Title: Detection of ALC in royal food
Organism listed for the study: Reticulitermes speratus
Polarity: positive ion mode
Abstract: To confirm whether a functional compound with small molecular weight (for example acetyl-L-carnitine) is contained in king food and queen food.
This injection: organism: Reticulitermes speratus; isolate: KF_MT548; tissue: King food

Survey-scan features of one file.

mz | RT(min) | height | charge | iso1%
141.9588 | 0.29 | 1.2e7 | - | -
127.9796 | 0.29 | 6.1e6 | - | -
173.0289 | 0.29 | 5.2e6 | - | -
163.9876 | 0.29 | 3.8e6 | - | -
202.0163 | 0.29 | 3.0e6 | - | -
160.0057 | 0.29 | 1.9e6 | - | -
158.9740 | 0.29 | 1.9e6 | - | -
144.9948 | 0.29 | 1.1e6 | - | -
171.9902 | 0.29 | 7.0e5 | - | -
139.9634 | 0.29 | 5.9e5 | - | -
301.9953 | 0.29 | 3.5e5 | - | -
177.0210 | 0.29 | 3.4e5 | - | -
190.0036 | 0.29 | 3.2e5 | - | -
189.9924 | 0.29 | 2.8e5 | - | -
113.9642 | 0.29 | 2.5e5 | - | -
174.9854 | 0.29 | 2.2e5 | - | -
188.0370 | 0.29 | 2.0e5 | - | -
191.0003 | 0.32 | 4.9e6 | 1 | 2
175.9853 | 0.32 | 2.1e6 | - | -
130.9878 | 0.32 | 1.2e6 | - | -
145.9900 | 0.32 | 1.2e6 | - | -
159.9693 | 0.32 | 9.9e5 | - | -
177.9807 | 0.32 | 6.8e5 | - | -
172.9888 | 0.32 | 4.8e5 | - | -
143.9591 | 0.32 | 4.6e5 | - | -
163.0054 | 0.32 | 3.8e5 | - | -
129.9800 | 0.32 | 2.3e5 | - | -
206.0112 | 0.32 | 1.9e5 | - | -
161.9980 | 0.32 | 1.7e5 | - | -
223.0637 | 0.34 | 9.6e6 | - | -
166.9848 | 0.34 | 1.4e6 | - | -
371.0888 | 0.34 | 3.8e5 | - | -
187.0079 | 0.34 | 2.3e5 | - | -
220.0035 | 0.34 | 1.2e5 | - | -
164.9847 | 0.37 | 4.5e7 | - | -
120.9794 | 0.37 | 5.1e5 | - | -
132.9609 | 0.37 | 2.1e5 | - | -
372.1133 | 0.40 | 1.3e5 | - | -
185.1902 | 0.40 | 1.3e5 | - | -
122.0604 | 0.40 | 1.2e5 | - | -
